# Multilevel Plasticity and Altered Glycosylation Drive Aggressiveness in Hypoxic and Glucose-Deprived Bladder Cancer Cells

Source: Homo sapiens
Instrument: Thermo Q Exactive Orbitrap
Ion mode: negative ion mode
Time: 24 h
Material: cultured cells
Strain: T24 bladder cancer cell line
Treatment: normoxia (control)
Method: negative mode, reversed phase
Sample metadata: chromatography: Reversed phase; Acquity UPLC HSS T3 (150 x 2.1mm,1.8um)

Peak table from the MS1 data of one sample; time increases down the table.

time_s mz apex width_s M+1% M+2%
769 435.2535 7.8e4 20 - -
769 478.7123 7.6e4 49 - -
769 285.9929 7.4e4 356 - -
769 156.0184 7.4e4 42 - -
769 178.8770 7.3e4 25 - -
769 514.7123 6.7e4 26 - -
769 233.8492 6.7e4 34 - -
769 238.8344 5.9e4 38 - -
769 428.2490 5.9e4 12 - -
769 146.8962 5.6e4 8 - -
769 360.7356 5.1e4 18 - -
769 217.8494 5.0e4 66 - -
770 491.7201 5.5e5 43 49 -
770 288.8113 5.2e5 33 - -
770 81.9520 5.1e5 41 - -
770 144.9003 4.7e5 37 - -
770 112.9542 4.6e5 50 - -
770 139.9374 4.3e5 24 - -
770 111.9463 4.1e5 41 - -
770 225.8658 3.9e5 33 - -
770 133.9440 2.7e5 28 - -
770 146.9045 2.7e5 33 - -
770 507.7059 2.2e5 33 56 -
770 208.8536 2.1e5 28 - -
770 194.8898 2.1e5 38 - -
770 151.9476 2.0e5 51 - -
770 224.0217 1.9e5 32 - -
770 80.9641 1.9e5 41 - -
770 504.7282 1.8e5 37 59 -
770 320.7834 1.5e5 29 - -
770 312.7892 1.1e5 32 - -
770 240.8260 1.1e5 28 - -
770 207.8457 1.1e5 22 - -
770 460.7652 1.0e5 24 51 -
770 127.9264 1.0e5 78 - -
770 179.8650 9.0e4 38 - -
770 136.9416 8.3e4 24 - -
770 352.7556 8.2e4 28 - -
770 128.9314 8.2e4 58 - -
770 307.9949 7.6e4 231 - -
770 475.7340 7.3e4 21 - -
770 928.5546 6.8e4 14 - -
770 227.8617 6.7e4 24 - -
770 152.0095 5.8e4 175 - -
770 322.7793 5.6e4 14 - -
772 374.7377 2.5e5 26 - -
772 406.7098 1.4e5 24 - -
772 203.8725 1.2e5 47 - -
772 469.2856 1.1e5 18 - -
772 489.2791 6.9e4 14 - -
773 128.9961 1.4e5 24 - -
773 366.9858 5.6e4 18 - -
774 335.2274 7.5e4 14 - -
774 81.9605 6.1e4 34 - -
776 215.9102 1.0e5 43 - -
776 79.9586 7.0e4 16 - -
776 459.3286 6.3e4 13 - -
776 146.9712 5.1e4 10 - -
776 134.8993 4.9e4 34 - -
776 156.9900 4.8e4 18 - -
776 182.9968 4.6e4 57 - -
776 253.0763 4.6e4 12 - -
777 101.0010 6.4e4 147 - -
777 408.7054 5.6e4 20 - -
777 528.7242 5.4e4 9 - -
777 294.9831 4.6e4 41 - -
777 527.7200 4.5e4 17 - -
778 280.5976 4.9e5 8 24 -
778 264.6115 1.3e5 7 - -
778 281.5951 8.7e4 5 - -
778 79.9581 7.5e4 22 - -
778 297.2809 7.4e4 8 - -
779 415.2273 1.4e5 22 - -
779 307.1560 4.9e4 164 - -
779 134.8886 4.7e4 30 - -
779 426.9692 4.4e4 14 - -
781 473.2841 2.4e5 20 39 -
781 513.3118 5.2e4 16 - -
781 116.0246 4.5e4 21 - -
783 196.8531 6.2e4 155 - -
785 319.2324 8.9e4 25 - -
786 133.0150 1.0e5 50 - -
786 475.7340 8.8e4 19 - -
786 716.4624 8.5e4 9 - -
789 128.9961 1.7e5 43 - -
789 346.8729 6.8e4 159 - -
790 248.9685 8.0e4 152 - -
790 156.9912 6.2e4 18 - -
790 265.0121 5.9e4 72 - -
791 361.3126 1.2e5 7 - -
791 580.4968 1.1e5 12 - -
791 653.4658 6.0e4 9 - -
791 116.9329 5.6e4 16 - -
791 790.5649 5.0e4 24 - -
791 153.0048 4.5e4 97 - -
791 127.0004 4.4e4 15 - -
793 597.4871 4.4e5 12 37 -
793 570.4678 1.5e5 12 52 -
793 229.9979 6.1e4 161 - -
794 365.2381 5.8e4 11 - -
